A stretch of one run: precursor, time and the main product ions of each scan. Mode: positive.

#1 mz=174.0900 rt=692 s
top: 92.037, 133.063, 174.090 | mid: 65.026, 106.052, 132.056, 147.079 | low: 52.018, 66.034, 79.041, 93.045, 104.037, 105.045, 111.055, 134.071, 159.067

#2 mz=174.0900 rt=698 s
top: 92.037, 133.063 | high: 174.090 | mid: 65.026, 106.052, 132.056, 147.079 | low: 52.018, 66.034, 79.041, 93.045, 104.037, 105.045, 111.055, 134.071, 159.067

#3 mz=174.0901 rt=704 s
top: 92.037, 133.063 | high: 174.090 | mid: 65.026, 106.052, 132.056, 147.079 | low: 52.018, 66.034, 77.013, 79.041, 93.045, 104.037, 105.045, 111.055, 134.071, 159.067

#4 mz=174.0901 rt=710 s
top: 92.037, 133.063, 174.090 | mid: 65.026, 106.052, 132.056, 147.079 | low: 52.018, 66.034, 79.041, 93.045, 104.037, 105.045, 111.055, 134.071, 159.067

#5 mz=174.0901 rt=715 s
top: 92.037, 133.063 | high: 174.090 | mid: 65.026, 106.052, 132.056, 147.079 | low: 52.018, 66.034, 79.041, 93.045, 105.045, 111.055, 134.071, 159.067

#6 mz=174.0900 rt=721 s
top: 92.037, 133.063 | high: 174.090 | mid: 65.026, 106.052, 132.056, 147.079 | low: 52.018, 66.034, 79.041, 93.045, 104.037, 105.045, 111.055, 134.071, 159.067

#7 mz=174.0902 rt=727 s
top: 92.037, 133.063, 174.090 | mid: 65.026, 106.052, 132.056, 147.079 | low: 52.018, 66.034, 79.041, 93.045, 104.037, 105.045, 111.055, 134.071, 159.067

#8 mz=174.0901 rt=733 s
top: 92.037, 133.063 | high: 174.090 | mid: 65.026, 106.052, 132.056, 147.079 | low: 52.018, 79.041, 93.045, 105.045, 111.055, 134.071, 159.067

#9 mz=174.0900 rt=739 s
top: 92.037, 133.063 | high: 174.090 | mid: 65.026, 106.052, 132.056, 147.079 | low: 52.018, 66.034, 79.041, 93.045, 105.045, 111.055, 134.071, 159.067

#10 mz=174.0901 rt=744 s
top: 92.037, 133.063 | high: 174.090 | mid: 65.026, 106.052, 132.056, 147.079 | low: 52.018, 66.034, 79.041, 93.044, 104.037, 105.045, 111.055, 134.071, 159.066

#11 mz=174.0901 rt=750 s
top: 92.037, 133.063 | high: 174.090 | mid: 65.026, 106.052, 132.056, 147.079 | low: 52.018, 66.034, 79.041, 93.045, 105.045, 111.055, 134.071, 159.067

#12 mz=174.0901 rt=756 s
top: 92.037, 133.063 | high: 174.090 | mid: 65.026, 106.052, 132.056, 147.079 | low: 52.018, 66.034, 79.041, 93.045, 105.045, 111.055, 134.071, 159.066

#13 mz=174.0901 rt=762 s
top: 92.037, 133.063, 174.090 | mid: 65.026, 106.052, 132.056, 147.079 | low: 52.018, 66.034, 79.041, 93.045, 105.045, 111.055, 134.071, 159.067

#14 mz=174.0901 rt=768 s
top: 92.037, 133.063 | high: 174.090 | mid: 65.026, 106.052, 132.056, 147.079 | low: 52.018, 66.034, 79.041, 93.045, 105.045, 134.071, 159.067

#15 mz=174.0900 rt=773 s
top: 92.037, 133.063 | high: 174.090 | mid: 65.026, 106.052, 132.056, 147.079 | low: 52.018, 66.034, 79.041, 93.045, 105.045, 111.055, 134.071, 159.067

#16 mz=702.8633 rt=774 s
top: 226.953 | high: 158.965 | mid: 90.977, 294.940, 362.929, 430.917 | low: 235.814, 260.830, 325.741, 454.661, 534.046, 640.732, 652.851

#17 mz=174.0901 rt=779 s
top: 92.037, 133.063 | high: 174.090 | mid: 65.026, 106.052, 132.056, 147.079 | low: 52.018, 66.034, 79.041, 93.044, 105.044, 111.055, 134.071, 159.066

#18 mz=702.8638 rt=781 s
top: 226.953 | high: 90.977, 158.965, 362.929 | mid: 294.940, 430.917 | low: 94.060, 252.286, 282.078, 350.397

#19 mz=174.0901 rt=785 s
top: 92.037, 133.063 | high: 174.090 | mid: 65.026, 106.052, 132.056, 147.079 | low: 52.018, 66.034, 79.041, 93.044, 105.045, 111.055, 134.071, 159.066

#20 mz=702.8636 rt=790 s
top: 226.953 | high: 158.965, 362.929 | mid: 90.977, 294.941, 430.917 | low: 124.992, 137.003, 260.068, 297.097, 444.971, 505.345, 564.769

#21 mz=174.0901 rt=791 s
top: 92.037, 133.063, 174.090 | mid: 65.026, 106.052, 132.056, 147.079 | low: 52.018, 79.041, 93.045, 105.045, 111.055, 134.071, 159.066

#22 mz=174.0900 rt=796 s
top: 92.037, 133.063 | high: 174.090 | mid: 65.026, 106.052, 132.056, 147.079 | low: 52.018, 79.041, 93.044, 104.037, 105.045, 111.055, 134.071, 159.066

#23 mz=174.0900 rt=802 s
top: 92.037, 133.063, 174.090 | mid: 65.026, 106.052, 132.056, 147.079 | low: 52.018, 79.041, 93.045, 105.045, 111.055, 134.071, 159.067

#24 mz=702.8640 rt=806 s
top: 226.953 | high: 362.929 | mid: 90.977, 158.965, 430.917 | low: 84.018, 108.992, 113.907, 137.831, 142.002, 235.821, 294.939, 298.001, 539.151

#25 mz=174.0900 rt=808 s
top: 92.037, 133.063 | high: 174.090 | mid: 65.026, 106.052, 132.056, 147.079 | low: 52.018, 79.041, 93.045, 105.045, 111.055, 134.071, 159.067

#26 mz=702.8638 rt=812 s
top: 226.953 | high: 158.965, 362.929 | mid: 90.977, 294.941, 430.917 | low: 119.131, 245.798, 284.884

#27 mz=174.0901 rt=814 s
top: 92.037, 133.063 | high: 174.090 | mid: 65.026, 106.052, 132.056, 147.079 | low: 52.018, 66.034, 79.041, 93.045, 105.045, 134.071, 159.067

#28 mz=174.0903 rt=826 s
top: 92.037, 133.063 | high: 174.090 | mid: 65.026, 106.052, 132.056, 147.079 | low: 52.018, 66.034, 79.041, 93.045, 105.045, 111.055, 134.071, 159.067

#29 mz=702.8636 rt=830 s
top: 226.951 | high: 158.964, 362.926 | mid: 90.977, 294.939, 430.913 | low: 498.900

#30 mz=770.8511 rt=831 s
top: 226.951 | high: 158.964, 362.926 | mid: 90.977, 294.939, 430.913 | low: 247.860, 498.900

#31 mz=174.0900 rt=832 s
top: 92.037, 133.063, 174.090 | mid: 65.026, 106.052, 132.056, 147.079 | low: 52.018, 66.034, 79.041, 93.045, 105.045, 111.055, 134.071, 159.066

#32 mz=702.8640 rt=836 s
top: 226.951 | high: 158.964, 362.926 | mid: 90.977, 294.939, 430.913 | low: 498.899

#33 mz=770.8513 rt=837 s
top: 226.951 | high: 362.926, 430.914 | mid: 90.976, 158.964 | low: 146.176, 246.827, 286.876, 287.760, 294.939, 334.709, 340.973, 498.901, 627.843

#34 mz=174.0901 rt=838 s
top: 92.037, 133.063 | high: 174.090 | mid: 65.026, 106.052, 132.056, 147.079 | low: 52.018, 66.034, 79.041, 93.045, 105.045, 111.055, 134.071, 159.066

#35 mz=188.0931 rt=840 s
top: 118.967, 119.967, 119.975, 120.975 | mid: 60.938, 61.938, 64.927, 77.940, 100.956, 101.957, 101.964, 102.964, 121.972, 122.964, 123.964, 123.972, 141.983, 142.983, 142.991, 143.991, 145.980, 164.966 | low: 59.930, 60.930, 63.927, 78.941, 78.948, 95.951, 96.951, 101.960, 102.968, 104.951, 105.952, 131.964, 146.988, 163.965

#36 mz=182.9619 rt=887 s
top: 113.964 | high: 131.974 | mid: 56.942, 72.937, 90.948, 97.969, 141.959, 159.969 | low: 74.953, 115.979, 118.943, 136.953

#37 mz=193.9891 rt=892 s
top: 142.978, 170.973 | high: 67.946, 147.957 | mid: 82.933, 85.956, 105.033, 118.954, 119.962, 124.968, 135.044 | low: 58.065, 83.941, 97.133, 101.951, 103.967, 107.049, 108.973, 110.060, 120.081, 121.065, 124.977, 126.983, 128.962, 129.946, 129.956, 138.066, 141.970, 148.076, 148.112, 149.059, 152.070, 152.962, 160.989, 176.071, 176.107

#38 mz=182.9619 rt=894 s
top: 113.964 | high: 131.974 | mid: 56.942, 72.937, 90.948, 97.969, 141.959, 159.969 | low: 74.953, 108.958, 115.979, 118.943, 136.953

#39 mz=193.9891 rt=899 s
top: 142.978, 170.973 | high: 67.946, 147.957 | mid: 82.933, 85.956, 101.951, 105.033, 118.954, 119.962, 124.967, 135.044, 138.066 | low: 58.065, 64.975, 83.941, 91.054, 93.070, 103.967, 107.049, 108.972, 121.036, 124.977, 126.983, 128.963, 129.947, 140.084, 141.970, 148.076, 149.060, 152.962, 160.989, 166.122, 176.070, 176.107, 176.973

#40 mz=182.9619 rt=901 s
top: 113.964 | high: 131.974 | mid: 56.942, 72.937, 90.948, 97.969, 141.959, 159.969 | low: 74.953, 108.958, 115.979, 118.942, 136.953

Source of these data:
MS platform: Orbitrap Fusion Lumos
Sample: run type: pooled QC; method: positive mode, MS2, Orbitrap Fusion Lumos
Project: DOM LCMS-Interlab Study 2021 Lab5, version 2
